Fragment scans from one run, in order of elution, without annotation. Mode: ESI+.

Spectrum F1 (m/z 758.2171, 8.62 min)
147.065:1 149.045:1 207.030:1 221.084:4 225.042:1 281.050:16 295.102:1 299.062:4 326.963:2 341.017:8 355.069:6 359.025:1 369.123:1 415.036:7 429.088:10 503.106:14 758.217:100

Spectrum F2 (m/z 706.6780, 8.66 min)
59.063:16 184.070:4 262.251:2 305.285:4 313.272:3 333.277:35 339.288:21 359.291:9 407.310:13 407.329:2 409.323:4 573.476:2 601.517:4 630.623:4 646.606:2 647.525:2 648.628:2 671.552:33 689.567:40 706.675:100

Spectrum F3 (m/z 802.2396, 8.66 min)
59.063:8 125.003:11 184.072:100 660.654:36

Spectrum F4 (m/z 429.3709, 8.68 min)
88.115:4 165.089:34 289.206:24 383.335:51 429.368:100

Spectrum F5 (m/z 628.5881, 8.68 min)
266.997:7 297.077:4 313.271:5 327.272:5 327.292:10 331.237:4 341.306:30 355.077:7 411.340:12 445.118:9 467.406:10 593.549:100 610.634:6 611.342:7 628.584:32

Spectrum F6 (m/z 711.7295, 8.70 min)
576.444:6 577.459:5 578.460:29 633.527:7 634.523:100 711.726:6

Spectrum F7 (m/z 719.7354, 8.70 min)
59.065:14 88.112:38 88.119:12 184.072:42 282.281:52 370.359:66 659.630:32 684.603:49 691.533:49 702.503:16 702.564:82 719.739:100

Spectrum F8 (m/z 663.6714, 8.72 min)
264.266:13 265.270:12 278.284:10 279.286:10 282.276:5 297.296:5 439.196:4 495.259:11 551.315:4 607.381:5 627.619:12 645.632:100

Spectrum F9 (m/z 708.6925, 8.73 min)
59.062:23 88.112:14 107.106:4 340.280:4 362.319:2 387.353:6 589.382:3 593.552:3 593.590:3 645.630:5 663.454:3 663.490:8 667.226:21 690.623:3 691.483:44 691.579:11 708.692:100

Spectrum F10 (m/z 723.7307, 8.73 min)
88.114:34 264.269:5 369.356:5 370.353:4 618.614:22 624.627:1 636.615:3 636.640:3 706.501:7 723.727:100

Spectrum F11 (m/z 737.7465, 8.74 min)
59.064:10 88.114:14 102.129:52 347.273:2 418.341:13 429.376:3 432.288:7 579.535:3 606.601:4 618.614:19 620.626:3 620.646:3 624.620:4 636.640:17 650.635:2 669.653:4 702.574:22 720.505:4 720.581:23 737.744:100

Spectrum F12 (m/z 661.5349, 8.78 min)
461.359:8 489.382:1 661.531:100

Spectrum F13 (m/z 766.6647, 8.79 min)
59.064:1 61.088:1 88.114:20 102.125:1 184.073:9 361.272:4 467.368:4 580.535:1 581.537:6 706.487:6 707.508:16 748.602:5 749.524:3 766.663:100

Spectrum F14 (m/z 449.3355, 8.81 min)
59.064:78 449.336:100

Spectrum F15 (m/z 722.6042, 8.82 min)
319.232:4 369.352:36 453.225:6 579.361:11 635.529:8 687.563:10 705.496:100 722.612:17

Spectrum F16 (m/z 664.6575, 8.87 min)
369.347:8 496.273:5 552.330:5 608.380:5 629.558:4 646.643:100 664.652:81

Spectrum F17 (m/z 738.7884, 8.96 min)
88.113:100 89.117:12 264.267:13 265.272:6 632.632:16 633.634:74 651.644:27 672.622:8 721.528:6

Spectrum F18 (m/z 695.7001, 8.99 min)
264.268:35 282.278:5 580.534:100 614.616:9 632.629:95 635.506:7 650.639:27 660.590:13

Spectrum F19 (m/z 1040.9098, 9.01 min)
264.267:6 614.621:6 632.626:100 650.639:46

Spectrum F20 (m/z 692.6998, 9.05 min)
59.063:17 307.264:5 339.289:18 368.388:3 369.347:3 393.334:18 414.268:3 577.513:5 657.577:55 674.649:21 675.487:3 675.555:3 675.594:7 692.697:100

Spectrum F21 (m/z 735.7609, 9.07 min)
102.129:17 184.073:32 278.285:29 339.288:20 340.291:30 361.309:44 362.312:43 435.346:48 436.349:70 437.361:42 438.365:77 462.366:26 464.381:18 492.411:21 518.424:19 547.461:25 574.488:28 576.501:74 602.525:40 700.595:81 718.597:100 735.764:60

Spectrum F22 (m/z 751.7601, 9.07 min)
88.113:38 278.284:4 628.629:2 634.643:2 646.643:23 652.658:5 664.656:9 709.377:2 710.380:30 751.759:100

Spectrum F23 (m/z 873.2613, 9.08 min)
59.063:8 184.073:8 573.418:3 575.513:2 686.639:1 785.599:1 786.586:1 810.641:1 855.727:6 855.761:1 873.265:100

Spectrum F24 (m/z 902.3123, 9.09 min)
88.114:39 147.120:3 184.073:5 686.630:4 786.612:4 814.661:25 814.679:8 902.321:100

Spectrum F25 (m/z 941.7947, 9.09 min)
184.073:14 625.510:2 685.548:4 685.588:2 821.581:2 837.612:2 854.688:9 856.533:1 861.582:1 879.539:1 881.425:1 881.487:1 881.559:2 881.576:2 881.612:1 906.733:1 906.780:1 924.565:1 924.609:3 924.648:1 941.789:100

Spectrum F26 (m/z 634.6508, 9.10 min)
133.083:1 266.283:24 284.291:3 291.236:2 368.380:4 368.397:8 616.601:3 616.635:11 616.657:2 617.414:1 617.609:2 634.643:100

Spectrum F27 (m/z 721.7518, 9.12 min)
59.063:9 88.112:12 219.176:6 314.143:13 314.167:5 325.308:5 369.347:11 370.354:13 392.292:11 397.277:8 440.416:8 539.093:9 563.445:7 579.532:26 580.502:18 580.542:100 634.650:12 653.671:27 686.619:57 703.626:10 704.546:15 721.754:13

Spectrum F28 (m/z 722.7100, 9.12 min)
59.064:11 203.184:1 369.351:29 423.345:11 425.364:8 437.363:4 449.364:8 451.371:2 463.377:3 465.397:2 507.439:1 521.447:2 535.471:2 561.485:2 575.495:6 579.531:1 581.536:3 589.517:4 603.524:5 704.689:6 705.489:4 722.705:100

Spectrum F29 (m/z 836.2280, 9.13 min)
184.071:14 185.072:43 282.051:42 357.067:19 518.402:15 523.471:23 536.444:23 548.484:23 562.464:8 563.467:32 576.509:100 578.523:8 589.496:24 602.503:16 776.596:65 836.230:65

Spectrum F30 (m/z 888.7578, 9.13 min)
571.469:6 573.485:7 575.501:13 589.481:14 590.484:4 591.483:9 597.483:17 599.503:10 601.518:10 603.538:5 787.600:10 835.724:4 853.725:92 870.710:5 870.733:6 871.719:6 888.752:100

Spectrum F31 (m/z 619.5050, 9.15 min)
241.088:2 243.106:1 255.100:2 283.129:2 297.145:10 299.163:3 337.221:3 339.190:2 341.212:1 353.213:16 395.251:1 479.343:3 507.374:5 507.397:1 563.443:15 601.501:2 619.508:100

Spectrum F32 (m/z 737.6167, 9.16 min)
88.115:5 179.003:8 195.004:6 579.537:35 619.508:100 679.568:17 701.578:5 702.558:10 702.578:7 702.600:13 720.578:26 737.611:94

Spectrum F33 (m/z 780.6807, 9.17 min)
88.114:21 102.128:10 184.074:26 211.010:5 239.041:5 465.242:7 478.322:7 492.342:5 509.336:5 521.454:57 521.479:5 549.481:14 575.496:11 597.474:26 597.495:19 679.570:100 703.501:6 721.464:35 721.494:28 745.613:48 763.625:15 778.043:7

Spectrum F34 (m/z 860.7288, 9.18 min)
184.072:12 277.218:6 539.396:7 549.493:5 561.434:7 561.450:18 563.470:18 573.469:14 587.461:12 589.478:10 601.499:7 615.495:14 694.445:3 756.414:3 759.570:9 759.592:3 782.569:6 800.447:3 800.584:7 843.693:36 843.760:3 860.723:100

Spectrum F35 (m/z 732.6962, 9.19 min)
88.114:24 175.145:2 184.072:16 264.269:4 337.266:3 369.350:8 370.353:11 371.357:10 435.382:5 645.588:3 646.645:2 664.628:3 674.627:3 697.592:7 697.610:3 697.638:2 715.521:7 715.653:4 732.688:100

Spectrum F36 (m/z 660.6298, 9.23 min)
203.183:9 215.186:8 278.280:18 369.336:7 369.356:53 625.584:100 625.603:51 643.500:9 660.634:73

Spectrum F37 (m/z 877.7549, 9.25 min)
59.061:38 59.068:16 184.077:64 578.482:62 603.507:63 790.610:96 817.515:73 859.722:100

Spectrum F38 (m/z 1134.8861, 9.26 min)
261.222:1 263.236:2 357.243:2 385.231:1 403.249:1 417.373:3 419.239:1 421.263:3 525.467:1 557.357:1 557.386:4 687.539:1 688.535:1 701.491:18 711.544:1 718.520:3 949.108:1 960.744:1 1072.665:1 1116.750:1 1134.880:100

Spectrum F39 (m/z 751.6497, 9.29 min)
59.063:8 88.115:17 89.118:1 163.074:2 173.154:1 243.102:1 257.115:8 343.161:3 365.165:2 521.396:4 577.479:3 633.508:9 633.539:5 716.593:1 733.479:2 751.641:100

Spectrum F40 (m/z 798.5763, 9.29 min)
149.024:20 167.032:7 261.148:6 279.159:10 391.282:100

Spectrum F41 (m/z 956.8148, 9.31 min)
59.062:2 88.113:5 237.147:3 255.136:2 429.369:20 445.376:3 603.531:7 603.567:2 621.478:2 635.466:2 637.461:2 639.499:2 645.471:4 645.483:4 647.502:21 649.516:8 671.522:2 688.581:3 896.551:9 939.710:7 939.746:2 956.808:100

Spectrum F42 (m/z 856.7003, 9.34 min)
184.072:3 535.432:3 545.449:24 547.465:16 549.488:10 573.472:3 573.496:4 575.505:4 597.494:6 599.499:2 613.483:2 625.507:3 761.497:21 773.532:19 791.529:7 791.566:8 796.603:4 809.558:6 821.624:5 839.648:2 839.675:5 856.705:100

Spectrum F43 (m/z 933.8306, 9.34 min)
88.114:12 337.270:12 598.480:7 603.534:17 606.547:7 611.473:9 612.455:16 614.474:9 621.481:43 622.481:91 623.501:55 624.499:100 631.497:17 632.489:12 634.504:13 636.471:7 898.704:6 898.738:22 916.626:5 916.699:45 916.738:17 930.092:5

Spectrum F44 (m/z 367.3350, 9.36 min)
81.069:2 83.083:7 88.113:7 89.115:7 95.088:4 105.072:1 119.088:3 131.088:2 133.107:11 145.100:12 147.113:1 159.114:14 161.134:3 173.131:5 175.153:11 202.962:4 280.086:3 280.103:14 350.297:2 367.332:100

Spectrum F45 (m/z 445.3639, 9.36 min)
137.060:28 177.092:21 315.006:9 445.361:100

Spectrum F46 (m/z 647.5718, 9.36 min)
161.129:1 175.149:2 257.104:1 268.302:1 279.184:1 279.231:7 317.262:2 345.278:2 367.332:4 369.348:16 391.282:2 413.268:2 630.611:2 647.568:100

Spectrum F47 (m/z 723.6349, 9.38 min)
59.063:13 88.116:2 423.347:3 424.347:4 551.339:3 663.461:2 688.598:4 700.653:2 706.490:2 706.609:1 723.634:100

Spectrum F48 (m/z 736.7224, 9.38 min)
435.344:4 437.360:67 439.377:15 449.289:4 463.375:53 465.394:10 491.404:12 493.423:10 519.437:5 521.456:23 549.482:23 577.514:100 603.527:17 701.573:14 719.583:10 719.617:4

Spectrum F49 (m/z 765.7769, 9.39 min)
59.063:7 88.113:38 102.128:25 464.381:10 465.389:9 466.383:7 466.404:8 469.414:12 487.387:9 494.428:6 520.436:9 546.454:7 550.476:7 575.490:10 576.485:7 579.539:7 580.530:64 660.674:10 678.656:25 689.580:32 748.623:19 765.779:100

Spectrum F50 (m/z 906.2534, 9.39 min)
221.084:4 281.048:3 295.103:2 341.017:5 355.069:15 359.028:1 400.984:1 415.038:1 429.087:20 489.063:1 503.108:2 577.127:1 651.141:1 889.227:1 906.256:100

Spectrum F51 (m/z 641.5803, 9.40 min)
161.134:7 369.348:100 606.543:13 641.585:27

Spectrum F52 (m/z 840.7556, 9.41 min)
313.272:5 521.454:7 523.478:9 525.475:4 549.486:84 551.499:100 565.490:8 566.498:6 567.480:5 567.502:8 577.517:17 596.476:4 763.502:6 775.539:8 793.538:8 805.734:15 823.737:19 838.016:6

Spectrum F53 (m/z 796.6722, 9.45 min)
184.072:13 620.511:100 707.591:11 707.620:5 707.639:11 745.487:7 747.472:7 796.673:22

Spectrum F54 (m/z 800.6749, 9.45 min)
264.269:22 391.282:4 392.287:6 393.287:4 502.496:17 503.409:4 599.492:5 782.570:7 782.730:100

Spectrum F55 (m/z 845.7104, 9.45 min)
184.075:16 415.356:4 549.379:5 758.562:100 758.607:7 787.631:9 828.646:15 845.709:100

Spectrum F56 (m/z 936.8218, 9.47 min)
431.349:43 823.695:4 841.701:100 859.710:36 901.722:27

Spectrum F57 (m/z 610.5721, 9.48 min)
268.981:8 281.055:22 309.280:88 337.306:100 355.068:23 355.082:6 415.051:4 575.527:10 593.148:5 610.566:80

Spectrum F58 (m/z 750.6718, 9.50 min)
88.113:24 451.376:2 453.386:1 477.391:2 479.403:2 491.401:1 535.467:1 549.483:3 750.667:100

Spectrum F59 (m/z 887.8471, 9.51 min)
88.112:11 184.074:24 457.360:36 574.486:69 575.487:100 576.492:89 601.521:15 602.526:16 604.519:21 613.475:13 786.572:22 786.599:47 827.666:21 827.697:15 828.690:86 828.734:25 843.642:16 845.698:19 845.733:15 870.662:16 870.715:62 887.852:27

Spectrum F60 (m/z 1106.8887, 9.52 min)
263.235:1 265.254:2 295.236:1 369.351:28 385.231:1 395.361:4 403.245:3 423.269:1 663.582:2 677.495:2 703.502:27 715.555:2 716.552:3 716.590:1 1071.801:2 1071.874:4 1089.881:3 1106.879:100

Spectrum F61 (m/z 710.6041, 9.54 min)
311.162:6 342.218:5 577.459:35 633.521:100 710.601:7

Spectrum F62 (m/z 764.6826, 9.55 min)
102.130:15 265.251:5 465.390:100 467.403:25 491.408:22 493.421:91 519.437:63 521.452:83 547.466:83 575.497:44 579.529:20 603.523:16 747.650:9

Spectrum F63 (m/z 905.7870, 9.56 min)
59.063:4 88.112:2 184.072:1 369.347:1 429.373:1 552.483:1 591.545:1 605.502:3 606.479:2 618.513:1 632.526:2 743.619:1 823.713:1 845.605:4 845.620:2 845.684:3 888.662:1 888.713:1 888.751:2 888.772:1 888.786:2 905.782:100

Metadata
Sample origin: Homo sapiens
Clinical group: metabolic syndrome
Time: visit 1
Material: plasma
Dataset: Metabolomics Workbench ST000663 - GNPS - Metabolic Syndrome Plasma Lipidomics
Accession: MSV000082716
